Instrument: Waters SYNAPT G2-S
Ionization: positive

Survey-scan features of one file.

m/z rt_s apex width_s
437.192 24 2.3e3 16
169.065 24 2.0e3 6
359.242 24 2.0e3 31
369.142 24 1.7e3 13
441.214 25 4.6e4 12
457.189 25 1.4e4 14
393.141 25 8.3e3 13
351.168 25 7.5e3 13
106.029 25 7.2e3 10
175.087 25 4.1e3 14
299.507 25 3.7e3 7
177.464 25 3.0e3 8
321.643 25 2.5e3 9
299.468 25 2.2e3 10
131.061 25 2.2e3 6
177.442 25 2.0e3 7
297.160 26 5.1e3 14
321.435 26 3.8e3 8
299.272 26 3.6e3 17
515.194 26 3.6e3 13
321.875 26 3.4e3 9
321.467 26 3.2e3 6
177.336 26 2.7e3 7
299.428 26 2.6e3 6
473.184 26 2.4e3 10
299.651 26 2.4e3 9
419.234 26 2.1e3 12
234.884 26 2.1e3 10
481.155 26 2.0e3 7
428.077 26 1.8e3 14
149.060 26 1.8e3 25
500.223 27 3.1e3 9
355.165 27 3.0e3 10
232.892 27 2.6e3 11
175.112 27 2.2e3 16
331.167 27 1.8e3 9
302.854 27 1.6e3 21
321.121 28 5.9e3 10
321.367 28 4.1e3 9
604.793 28 1.8e3 10
397.172 28 1.7e3 28
151.001 29 1.7e3 64
88.953 31 1.7e3 11
396.884 32 2.1e3 51
449.791 32 1.7e3 15
637.303 33 1.4e3 12
237.148 33 1.3e3 13
379.282 34 1.8e3 14
250.964 34 1.6e3 11
164.980 34 1.6e3 50
620.765 34 1.6e3 4
675.261 35 3.1e3 33
144.997 36 1.9e3 26
553.392 36 1.7e3 6
130.933 36 1.7e3 10
272.879 36 1.5e3 25
116.966 36 1.4e3 8
221.154 37 1.8e3 21
358.856 37 1.7e3 8
240.884 38 3.5e3 15
659.286 38 3.1e3 34
337.235 38 2.1e3 16
348.856 38 1.9e3 7
330.223 38 1.7e3 22
392.880 38 1.7e3 13
574.799 38 1.6e3 9
410.831 38 1.5e3 8
413.228 38 1.4e3 13
402.836 38 1.3e3 8
236.172 38 1.3e3 11
560.871 38 1.3e3 13
308.242 38 1.1e3 10
444.837 40 2.3e3 29
272.947 40 1.8e3 24
316.869 40 1.8e3 45
632.797 40 1.5e3 43
276.954 40 1.5e3 20
240.233 40 1.4e3 21
480.298 40 1.2e3 8
119.019 41 1.6e3 29
223.064 41 1.6e3 26
555.369 41 1.5e3 11
100.992 41 1.5e3 12
194.952 41 1.5e3 7
149.003 41 1.4e3 8
420.827 41 1.4e3 24
265.023 41 1.2e3 9
411.398 41 1.1e3 10
478.807 42 2.4e3 18
604.789 42 1.9e3 12
286.915 42 1.8e3 27
222.927 42 1.8e3 10
264.945 42 1.7e3 48
217.069 42 1.6e3 6
385.307 42 1.6e3 21
366.281 42 1.5e3 8
251.163 42 1.4e3 15
232.891 43 1.9e3 4
284.294 43 1.4e3 14
321.242 43 1.2e3 4
351.131 44 1.8e3 14
558.831 44 1.6e3 33
420.860 44 1.4e3 7
348.863 46 2.3e3 6
302.856 46 1.6e3 8
224.928 46 1.3e3 13
240.926 47 1.9e3 13
378.840 47 1.6e3 17
283.908 48 1.8e3 51
478.816 48 1.7e3 9
186.185 48 1.5e3 11
368.884 48 1.5e3 9
162.971 48 1.3e3 11
282.204 48 1.3e3 7
388.900 50 1.8e3 12
205.068 50 1.7e3 26
232.886 50 1.4e3 8
453.370 50 1.4e3 11
233.931 51 1.6e3 19
392.880 52 1.7e3 60
522.839 52 1.6e3 22
337.181 52 1.2e3 4
340.865 52 1.1e3 11
516.415 53 1.7e3 34
506.856 53 1.5e3 9
244.919 53 1.5e3 24
448.825 54 2.3e3 18
239.010 54 1.5e3 36
272.916 54 1.1e3 9
318.901 55 2.1e3 7
366.281 55 1.8e3 12
568.784 55 1.6e3 42
361.327 55 1.4e3 15
221.162 55 1.4e3 13
230.144 55 1.3e3 15
319.224 55 1.2e3 10
197.006 55 1.2e3 13
491.313 56 2.0e3 66
604.793 56 1.6e3 10
402.901 56 1.2e3 21
209.927 56 1.2e3 7
279.159 57 1.7e3 39
506.817 57 1.6e3 16
368.849 57 1.5e3 14
416.372 57 1.4e3 10
490.317 57 1.3e3 16
368.882 57 1.3e3 8
297.876 59 1.4e3 9
196.921 59 1.3e3 11
206.929 59 1.3e3 44
231.908 59 1.2e3 16
394.916 60 1.8e3 11
304.999 60 1.5e3 23
343.132 60 1.5e3 11
239.089 60 1.3e3 7
172.953 60 1.3e3 10
234.962 61 1.9e3 29
300.946 61 1.4e3 14
478.810 62 2.4e3 36
500.837 62 2.1e3 48
555.368 62 1.9e3 27
620.765 62 1.8e3 21
364.826 62 1.8e3 29
118.947 62 1.7e3 31
172.153 62 1.7e3 61
369.142 62 1.6e3 15
448.832 63 2.0e3 34
272.945 63 2.0e3 32
292.899 63 1.5e3 11
492.843 63 1.5e3 12
311.188 63 1.4e3 33
273.158 63 1.4e3 19
150.968 64 2.7e3 31
334.848 64 1.8e3 58
327.223 64 1.6e3 22
446.829 64 1.5e3 21
223.064 64 1.4e3 12
100.991 64 1.3e3 19
352.874 65 2.2e3 42
348.857 65 2.2e3 32
692.618 65 1.7e3 77
224.928 65 1.4e3 15
471.288 65 1.4e3 7
374.326 65 1.3e3 7
307.193 65 1.2e3 12
393.306 66 3.3e3 43
430.913 66 1.8e3 83
276.954 66 1.6e3 23
173.079 66 1.6e3 54
272.880 66 1.5e3 24
379.205 66 1.4e3 8
150.947 66 1.3e3 23
234.927 68 1.8e3 13
130.982 68 1.5e3 8
328.893 69 2.9e3 37
332.888 69 1.9e3 45
265.253 69 1.7e3 34
319.194 69 1.7e3 45
397.172 69 1.6e3 23
317.245 69 1.5e3 48
453.370 69 1.3e3 12
379.282 70 1.6e3 32
522.838 70 1.4e3 10
236.172 70 1.4e3 19
265.143 70 1.4e3 9
400.875 71 1.8e3 38
430.855 71 1.6e3 17
247.930 71 1.6e3 17
217.069 71 1.3e3 26
256.264 71 1.2e3 7
546.799 72 1.9e3 30
250.179 72 1.7e3 69
427.280 72 1.3e3 12
240.883 73 3.7e3 15
658.811 73 1.4e3 17
210.936 73 1.2e3 8
200.201 73 1.1e3 9
393.299 74 2.5e3 14
553.392 74 2.2e3 49
425.152 74 1.9e3 54
252.908 74 1.6e3 60
470.822 74 1.5e3 12
368.884 74 1.5e3 9
302.934 74 1.4e3 14
262.925 74 1.3e3 12
118.947 75 1.8e3 36
361.328 75 1.5e3 11
178.132 75 1.5e3 26
168.958 75 1.5e3 15
183.912 75 1.2e3 10
484.827 78 2.8e3 93
685.434 78 1.8e3 25
626.781 78 1.8e3 73
421.336 78 1.6e3 19
620.805 78 1.4e3 7
464.872 78 1.3e3 13
555.365 78 1.2e3 8
490.320 78 1.1e3 8
359.241 79 1.8e3 25
552.815 79 1.8e3 59
304.999 79 1.2e3 12
385.177 80 1.8e3 9
411.397 80 1.5e3 29
213.147 80 1.3e3 24
348.867 81 2.4e3 28
240.232 81 1.2e3 14
448.833 82 1.9e3 10
388.900 82 1.9e3 21
257.149 82 1.7e3 15
250.966 82 1.7e3 22
233.931 82 1.6e3 7
500.835 82 1.6e3 8
551.631 82 1.4e3 21
130.982 82 1.4e3 14
246.921 82 1.3e3 11
221.163 83 1.6e3 9
453.371 83 1.5e3 6
678.794 83 1.5e3 9
150.947 83 1.4e3 9
448.820 83 1.2e3 18
240.884 84 2.4e3 11
312.890 84 1.7e3 13
459.274 84 1.6e3 12
636.770 84 1.4e3 20
226.935 84 1.3e3 11
404.875 84 1.1e3 8
150.964 85 1.7e3 7
408.873 85 1.5e3 6
272.916 85 1.4e3 21
462.842 85 1.4e3 11
290.904 87 1.6e3 19
308.911 87 1.4e3 6
238.885 87 1.3e3 9
358.857 88 2.1e3 62
231.049 88 1.8e3 35
349.307 88 1.5e3 9
426.834 88 1.4e3 7
252.952 89 2.0e3 31
193.122 89 1.8e3 30
420.827 89 1.5e3 15
273.159 89 1.4e3 8
539.396 90 3.3e3 59
328.891 90 3.0e3 4
454.854 90 1.9e3 16
379.283 90 1.6e3 9
234.930 90 1.4e3 10
210.936 90 1.1e3 12
240.889 91 2.1e3 8
449.372 91 2.0e3 20
400.875 91 1.7e3 6
240.928 91 1.7e3 8
327.224 91 1.6e3 23
331.846 91 1.5e3 32
251.163 91 1.4e3 32
516.808 92 1.6e3 28
397.172 92 1.6e3 15
134.997 93 1.6e3 22
416.373 93 1.4e3 33
157.084 93 1.4e3 28
300.947 93 1.4e3 22
231.908 93 1.2e3 6
620.764 94 1.5e3 15
149.003 94 1.4e3 18
574.802 94 1.4e3 13
283.909 96 1.4e3 10
464.809 96 1.3e3 13
495.309 96 1.3e3 14
396.884 97 2.1e3 28
278.913 97 2.0e3 13
116.966 97 1.5e3 15
199.942 97 1.4e3 20
546.791 97 1.4e3 17
460.867 98 2.1e3 62
302.934 98 1.8e3 19
620.804 98 1.5e3 18
221.163 98 1.4e3 17
560.873 98 1.4e3 6
191.941 98 1.2e3 10
658.812 99 1.4e3 10
605.452 99 1.3e3 9
378.842 100 1.6e3 9
130.982 100 1.4e3 5
308.910 101 1.7e3 18
221.117 101 1.5e3 8
102.948 101 1.3e3 15
220.875 101 1.3e3 18
332.853 101 1.3e3 5
157.018 101 1.3e3 26
484.830 102 2.7e3 14
506.817 102 1.8e3 29
470.332 102 1.7e3 84
150.964 102 1.7e3 8
408.873 102 1.4e3 9
394.919 102 1.3e3 7
232.890 103 2.2e3 26
490.318 103 1.3e3 11
402.902 106 1.5e3 25
359.240 107 1.8e3 18
252.907 107 1.7e3 9
183.912 107 1.5e3 25
436.874 107 1.4e3 16
427.077 107 1.1e3 10
476.838 108 1.5e3 12
604.792 109 1.8e3 22
367.111 109 1.5e3 17
636.774 109 1.3e3 5
273.157 109 1.2e3 8
300.946 111 1.5e3 10
246.905 111 1.4e3 14
56.965 111 1.2e3 14
388.899 112 1.7e3 13
278.915 112 1.7e3 12
193.122 112 1.3e3 10
261.021 112 1.3e3 6
348.852 113 1.4e3 9
311.188 113 1.3e3 15
546.795 113 1.3e3 9
337.182 113 1.2e3 15
297.875 115 1.4e3 7
384.857 115 1.2e3 5
